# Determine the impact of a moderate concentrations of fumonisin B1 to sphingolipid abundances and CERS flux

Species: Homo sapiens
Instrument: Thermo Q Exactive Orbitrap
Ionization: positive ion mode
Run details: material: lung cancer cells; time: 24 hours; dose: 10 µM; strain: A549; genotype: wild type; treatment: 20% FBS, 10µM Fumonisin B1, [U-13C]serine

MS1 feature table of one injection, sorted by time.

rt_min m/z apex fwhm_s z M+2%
9.45 561.486 2.1e5 11 1 -
9.46 336.326 1.0e6 5 1 -
9.46 358.308 2.0e5 5 1 -
9.46 319.299 1.3e5 5 1 -
9.49 538.423 2.4e5 6 1 -
9.50 540.499 2.7e5 6 1 -
9.50 950.635 1.4e5 3 - -
9.50 538.324 1.3e5 6 - -
9.51 523.472 2.5e5 8 1 -
9.51 704.531 1.4e5 7 1 -
9.51 494.360 7.1e5 5 1 -
9.51 545.454 2.4e5 7 1 -
9.51 360.326 2.4e5 5 1 -
9.51 516.343 2.2e5 4 - -
9.52 819.517 1.1e6 4 1 -
9.52 640.536 6.8e5 4 1 -
9.52 449.337 5.6e5 4 - -
9.52 436.342 5.4e5 5 1 -
9.52 422.326 1.8e5 5 - -
9.52 558.422 1.7e5 7 - -
9.52 389.363 1.4e5 5 - -
9.52 792.568 1.3e5 6 - -
9.53 383.331 9.5e5 5 1 -
9.53 365.320 3.8e5 5 - -
9.53 748.548 2.8e5 10 - -
9.53 538.444 2.4e5 4 - -
9.53 663.454 2.3e5 6 1 -
9.53 1189.705 2.2e5 6 1 -
9.53 461.399 1.9e5 4 - -
9.53 831.611 1.7e5 4 - -
9.53 760.585 1.7e5 5 - -
9.54 441.334 1.1e6 5 1 -
9.54 1056.814 3.2e5 11 1 22
9.54 617.512 2.1e5 15 - -
9.55 760.302 2.4e5 5 - -
9.55 358.331 2.3e5 5 - -
9.55 495.269 1.8e5 5 - -
9.55 575.502 1.5e5 11 - -
9.56 901.521 2.5e5 5 1 -
9.56 573.252 1.4e5 7 - -
9.56 593.514 1.3e5 7 - -
9.57 419.352 2.3e5 6 - -
9.58 783.575 2.7e5 3 - -
9.58 778.620 1.3e5 2 - -
9.59 1012.788 3.8e5 11 1 -
9.59 393.297 3.4e5 5 1 -
9.59 710.455 1.7e5 3 1 -
9.60 388.342 2.9e5 6 - -
9.60 693.428 1.4e5 4 1 -
9.61 684.437 1.3e5 4 1 -
9.62 596.510 4.2e5 5 1 -
9.63 730.547 4.0e5 5 1 20
9.63 752.529 2.2e5 5 1 -
9.63 505.462 1.9e5 8 1 -
9.67 326.342 1.3e6 4 1 -
9.67 360.290 2.4e5 4 1 -
9.68 746.533 1.5e5 14 1 -
9.69 320.292 2.8e5 4 - -
9.70 623.645 4.2e5 4 1 -
9.70 399.326 2.6e5 5 1 -
9.70 387.362 1.7e5 4 1 -
9.70 609.630 1.4e5 4 - -
9.71 334.308 7.5e5 4 1 -
9.71 407.350 1.7e5 5 1 -
9.72 552.484 3.5e5 5 1 -
9.72 464.431 1.5e5 7 - -
9.74 968.762 4.1e5 9 - -
9.75 336.290 2.1e5 4 - -
9.75 319.263 1.6e5 4 - -
9.76 749.544 3.4e5 5 1 14
9.78 969.765 2.5e5 8 1 -
9.80 758.287 1.2e6 6 1 -
9.80 798.279 3.3e5 7 1 -
9.81 368.425 1.1e6 21 1 -
9.81 776.298 5.8e5 6 1 6
9.82 508.458 2.3e5 5 1 -
9.84 435.420 1.7e5 8 1 -
9.84 580.434 1.5e5 5 1 -
9.86 545.282 4.4e5 7 - -
9.86 540.326 3.8e5 7 1 10
9.86 571.397 1.8e5 5 - -
9.86 350.342 1.6e5 4 - -
9.88 437.435 1.2e6 5 1 5
9.88 454.462 7.7e5 5 1 -
9.89 749.544 7.2e5 5 1 13
9.89 522.473 2.4e5 7 - -
9.89 459.417 2.1e5 5 1 -
9.89 546.285 2.0e5 7 1 -
9.90 326.342 1.3e6 5 1 -
9.90 681.428 2.5e5 6 1 -
9.90 771.526 1.6e5 5 1 -
9.91 698.455 1.8e5 6 1 -
9.92 705.414 1.6e5 5 2 -
9.92 924.735 4.9e5 8 1 -
9.92 1365.857 3.7e5 5 1 36
9.92 1387.839 3.7e5 6 1 28
9.92 1382.884 3.6e5 5 1 35
9.92 505.461 1.8e5 13 1 -
9.93 790.313 2.1e5 7 - -
9.93 702.391 1.3e5 2 - -
9.94 678.903 1.8e5 5 2 -
9.94 464.431 1.7e5 3 - -
9.95 700.886 8.3e5 4 2 -
9.95 606.449 2.9e5 7 1 -
9.95 680.889 2.2e5 4 2 -
9.95 1400.765 1.8e5 5 - -
9.95 460.414 1.8e5 4 - -
9.95 689.895 1.4e5 3 2 -
9.95 869.524 1.3e5 3 - -
9.96 776.232 9.7e5 4 1 52
9.96 854.539 4.1e5 8 1 -
9.96 796.263 2.9e5 12 1 -
9.96 772.302 2.9e5 8 1 -
9.96 414.358 2.5e5 6 - -
9.96 425.378 1.5e5 4 - -
9.96 616.463 1.3e5 17 - -
9.97 711.876 4.9e5 5 2 -
9.97 429.373 4.7e5 8 - -
9.97 701.889 3.2e5 5 - -
9.97 647.512 2.0e5 6 - -
9.97 478.368 1.7e5 2 - -
9.97 777.584 1.5e5 6 - -
9.98 1360.812 1.9e5 4 - -
9.99 489.467 3.8e5 8 1 -
9.99 442.327 1.6e5 5 - -
9.99 645.543 1.5e5 4 - -
9.99 355.070 1.5e5 5 - -
9.99 547.508 1.4e5 6 - -
9.99 430.376 2.4e5 4 - -
9.99 1034.993 2.1e5 3 - -
9.99 1197.684 2.1e5 5 - -
10.00 531.475 1.6e6 5 1 -
10.00 303.304 7.7e5 4 1 -
10.00 507.477 6.9e5 7 1 -
10.00 367.336 6.3e5 5 - -
10.00 376.297 5.1e5 6 1 -
10.00 524.504 3.9e5 7 - -
10.00 545.491 3.6e5 5 1 -
10.00 748.549 3.0e5 17 - -
10.00 1066.543 3.0e5 3 - -
10.00 403.357 3.0e5 7 - -
10.00 355.368 2.7e5 5 - -
10.00 368.339 2.6e5 3 - -
10.00 846.827 2.4e5 4 - -
10.00 568.530 2.3e5 5 - -
10.01 385.346 1.5e6 5 1 -
10.01 867.518 1.4e6 8 1 17
10.01 1175.703 1.1e6 4 1 29
10.01 744.562 1.0e6 6 1 20
10.01 425.339 8.2e5 5 1 -
10.01 509.493 3.4e5 6 - -
10.01 547.472 2.2e5 13 - -
10.01 369.384 2.1e5 4 - -
10.01 796.549 2.0e5 7 - -
10.01 1169.715 1.9e5 6 - -
10.01 491.482 1.8e5 6 - -
10.01 446.399 1.7e5 9 - -
10.01 690.500 1.7e5 9 - -
10.01 383.399 1.6e5 5 - -
10.01 550.519 1.4e5 4 - -
10.02 526.519 5.3e5 5 1 -
10.02 529.459 2.8e5 6 - -
10.02 1006.661 1.9e5 5 - -
10.02 927.455 1.6e5 7 - -
10.02 542.478 1.4e5 10 - -
10.02 558.422 1.4e5 5 - -
10.02 682.562 1.3e5 3 - -
10.03 911.481 9.5e5 8 1 24
10.03 766.544 5.9e5 5 1 -
10.03 456.441 1.4e5 4 - -
10.03 746.535 1.4e5 7 - -
10.04 905.473 2.4e5 10 - -
10.05 860.544 4.8e5 5 1 -
10.05 788.297 4.0e5 10 1 -
10.05 449.360 2.4e5 5 - -
10.05 427.378 1.8e5 3 - -
10.05 772.549 1.6e5 10 1 -
10.06 865.500 2.5e5 9 1 -
10.06 650.476 2.2e5 6 1 -
10.06 397.147 1.9e5 14 - -
10.06 880.709 5.9e5 6 1 18
10.06 752.507 4.9e5 6 1 -
10.06 580.515 3.2e5 6 - -
10.06 758.600 2.4e5 4 - -
10.06 601.517 2.3e5 6 1 -
10.06 855.543 1.8e5 6 - -
10.06 632.465 1.6e5 4 - -
10.07 836.544 2.1e5 10 1 -
10.08 800.534 7.8e5 5 1 9
10.08 844.498 4.8e5 5 1 -
10.08 841.500 2.0e5 13 1 -
10.08 1229.738 1.8e5 4 1 -
10.09 822.516 1.4e6 5 1 11
10.09 817.560 1.2e6 5 1 12
10.09 831.496 3.2e5 5 1 22
10.09 750.565 2.1e5 5 - -
10.10 849.507 1.3e6 9 1 -
10.10 902.561 1.5e5 5 - -
10.12 724.507 1.3e5 5 - -
10.13 747.495 9.9e5 5 1 11
10.13 769.477 3.2e5 6 1 -
10.13 1380.799 2.7e5 5 1 52
10.13 1358.817 2.1e5 5 1 54
10.13 488.395 1.7e5 4 - -
10.14 1375.843 2.7e5 6 1 57
10.16 673.528 4.4e5 6 1 -
10.16 387.289 2.2e5 14 1 -
10.17 934.641 1.2e6 5 1 21
10.17 887.564 3.7e5 15 - -
10.17 939.597 1.9e5 5 1 -
10.18 419.316 8.0e5 18 1 -
10.18 441.298 1.9e5 18 - -
10.18 756.311 1.9e5 7 - -
10.18 350.342 1.6e5 4 - -
10.18 472.113 1.6e5 6 - -
10.18 955.570 1.4e5 5 1 -
10.18 749.553 1.4e5 12 - -
10.20 1155.737 1.4e5 4 1 41
10.21 734.500 1.5e6 5 1 11
10.21 729.544 1.2e6 5 1 10
10.21 756.481 6.2e5 5 1 8
10.21 778.524 3.4e5 8 1 14
10.21 836.683 3.3e5 6 1 -
10.21 712.517 3.3e5 5 1 -
10.21 603.534 2.6e5 12 1 -
10.21 638.557 2.0e5 7 - -
10.21 539.497 1.9e5 5 - -
10.22 1195.222 2.0e5 5 1 -
10.23 328.321 8.0e5 4 1 -
10.23 798.564 3.1e5 16 1 -
10.23 874.544 2.0e5 6 1 -
10.23 523.473 1.5e5 8 - -
10.24 597.488 2.9e5 6 1 -
10.24 711.491 1.7e5 5 - -
10.25 776.581 1.2e6 5 1 12
10.25 802.597 2.2e5 8 - -
10.25 888.567 1.3e5 16 - -
10.26 676.492 3.1e5 10 1 -
10.27 566.455 3.8e5 6 1 -
10.27 817.500 2.4e5 10 1 -
10.27 812.544 2.6e5 10 1 24
10.27 785.508 1.3e5 6 1 -
10.28 858.280 2.6e5 8 1 -
10.28 427.357 2.5e5 5 1 -
10.28 876.291 2.3e5 6 1 -
10.28 862.560 1.8e5 16 1 -
10.28 803.600 1.5e5 8 - -
10.28 388.357 1.4e5 5 - -
10.31 774.565 7.7e5 8 1 -
10.31 891.516 4.5e5 13 1 -
10.31 645.368 3.2e5 4 1 -
10.31 582.546 2.6e5 7 1 -
10.31 565.519 2.1e5 7 1 -
10.31 587.501 2.0e5 10 1 -
10.32 719.570 2.7e5 5 1 -
10.32 567.324 1.9e5 5 1 -
10.33 640.413 3.8e5 5 1 -
10.33 661.528 3.3e5 4 1 -
10.33 756.311 1.8e5 6 1 -
10.33 831.500 6.3e5 5 1 -
10.33 853.482 2.0e5 6 1 -
10.33 573.488 1.5e5 16 1 -
10.33 735.564 1.3e5 6 1 -
10.34 826.545 6.0e5 5 1 11
10.34 722.513 1.4e5 5 1 -
10.35 809.518 3.2e5 7 1 -
10.36 905.516 3.1e5 6 - -
10.36 792.656 1.6e5 10 1 -
10.37 866.500 1.7e5 13 - -
10.37 691.538 1.3e5 6 - -
10.38 758.286 5.1e5 5 1 -
10.38 694.429 1.7e5 5 2 -
10.39 797.437 7.0e5 5 2 -
10.39 1184.772 5.7e5 5 1 32
10.39 339.289 5.4e5 8 1 -
10.39 786.446 5.4e5 5 2 -
10.39 808.428 2.4e5 6 2 -
10.39 713.612 2.0e5 5 - -
10.39 766.450 1.9e5 4 2 -
10.39 760.558 1.6e5 5 - -
10.39 1258.808 1.4e5 5 1 -
10.40 838.560 1.4e6 13 1 -
10.40 843.515 1.1e6 13 1 11
10.40 1571.886 7.5e5 5 1 50
10.40 777.441 3.9e5 5 2 -
10.40 1566.930 3.9e5 5 1 47
10.40 1549.905 3.6e5 5 1 45
10.40 551.559 3.3e5 4 1 -
10.40 865.497 3.3e5 12 - -
10.40 366.139 3.0e5 5 1 -
10.40 783.968 2.5e5 5 2 -
10.40 771.554 1.6e5 5 - -
10.40 766.523 1.6e5 6 1 -
10.40 611.504 1.4e5 6 - -
10.40 874.275 5.0e5 18 - -
10.40 821.533 4.8e5 13 1 -
10.40 1166.761 2.3e5 5 1 -
10.40 884.564 2.1e5 5 1 -
10.40 756.479 1.9e5 8 - -
10.40 739.513 1.8e5 9 - -
10.41 577.520 2.2e5 6 1 -
10.41 463.378 1.5e5 7 - -
10.41 684.496 1.3e5 4 - -
10.41 530.376 1.3e5 4 - -
10.42 492.327 1.4e5 5 - -
10.43 750.565 6.9e5 5 1 13
10.43 875.278 1.8e5 14 - -
10.43 957.531 1.4e5 10 1 -
10.44 759.489 5.6e5 8 1 -
10.44 902.577 2.9e5 5 1 86
10.44 781.471 1.9e5 9 - -
10.44 772.546 1.3e5 12 - -
10.45 680.523 9.7e5 5 1 11
10.45 734.497 5.1e5 9 1 35
10.45 800.580 3.3e5 20 1 -
10.45 952.576 2.6e5 14 1 -
10.45 497.382 1.5e5 49 - -
10.46 791.307 2.7e5 5 - -
10.46 893.531 1.7e5 9 1 -
10.46 743.484 1.5e5 6 - -
10.47 835.534 1.0e6 8 1 -
10.47 879.497 4.9e5 6 1 -
10.47 1410.916 3.9e5 5 1 37
10.47 888.576 3.4e5 5 1 -
10.47 850.251 8.4e5 4 1 58
10.47 1415.871 5.3e5 5 1 37
10.47 488.395 2.6e5 5 - -
10.47 636.497 2.4e5 6 1 -
10.47 719.430 1.7e5 4 2 -
10.48 803.523 6.1e5 10 1 -
10.48 1393.889 4.0e5 5 1 33
10.49 905.516 5.4e5 5 1 -
10.49 1406.814 1.8e5 5 1 -
10.49 327.253 1.3e5 5 - -
10.50 623.503 1.1e6 5 1 9
10.50 445.368 2.7e5 5 - -
10.50 883.535 2.5e5 3 1 -
10.50 1384.833 1.9e5 6 1 54
10.50 1401.860 1.8e5 4 1 -
10.50 814.560 1.3e5 13 1 -
10.51 900.560 9.3e5 5 1 -
10.51 687.543 3.0e5 7 1 -
10.51 710.512 1.7e5 6 1 -
10.51 927.497 1.6e5 3 1 -
10.52 433.331 3.0e5 9 1 -
10.52 778.637 2.0e5 25 - -
10.52 772.302 1.8e5 4 - -
10.53 903.497 1.1e6 5 1 -
10.53 698.512 2.8e5 4 1 -
10.53 1740.040 2.3e5 3 1 -
10.53 793.323 1.6e5 4 - -
10.53 833.504 1.5e5 5 - -
10.53 591.360 1.4e5 4 - -
10.54 717.554 9.4e5 5 1 -
10.54 682.459 8.8e5 5 1 -
10.54 897.490 4.2e5 4 1 -
10.54 756.310 2.3e5 5 - -
10.54 792.538 1.4e5 7 - -
10.54 776.296 1.3e5 4 - -
10.54 758.286 7.3e5 4 - -
10.54 811.523 6.1e5 5 1 -
10.54 798.564 3.5e5 7 1 -
10.54 687.415 2.7e5 5 1 -
10.54 864.576 2.1e5 6 1 -
10.54 808.513 1.7e5 5 - -
10.54 777.575 1.7e5 3 - -
10.54 950.573 1.6e5 4 - -
10.54 739.535 1.5e5 6 - -
10.54 609.370 1.3e5 4 - -
10.55 882.570 9.3e5 17 - -
10.55 762.663 8.2e5 26 - -
10.55 928.592 5.8e5 5 1 69
10.55 1181.753 2.3e5 4 - -
10.55 961.456 1.7e5 4 - -
10.55 542.324 1.7e5 4 - -
10.55 764.544 1.4e5 6 - -
10.55 786.631 1.3e5 4 - -
10.56 760.512 6.6e5 10 1 37
10.56 785.503 5.3e5 7 1 -
10.57 787.523 1.4e6 5 1 12
10.57 608.465 5.7e5 6 1 -
10.57 782.494 1.7e5 8 - -
10.57 722.533 1.3e5 6 - -
10.57 831.486 1.3e5 3 - -
10.58 809.503 3.8e5 4 1 -
10.58 804.612 2.8e5 5 1 -
10.59 791.308 4.0e5 5 1 -
10.59 883.574 4.0e5 17 1 -
10.59 756.701 2.5e5 24 - -
10.59 765.528 2.1e5 12 - -
10.60 872.528 3.9e5 4 1 -
10.60 910.553 1.6e5 3 - -
10.61 649.519 9.8e5 5 1 -
10.61 926.575 9.1e5 5 1 -
10.61 774.281 6.0e5 6 1 -
10.61 931.532 4.3e5 4 1 -
10.61 686.182 2.4e5 5 - -
10.61 746.250 1.4e5 3 - -
10.61 840.558 1.4e5 4 - -
10.61 828.565 1.3e6 5 1 16
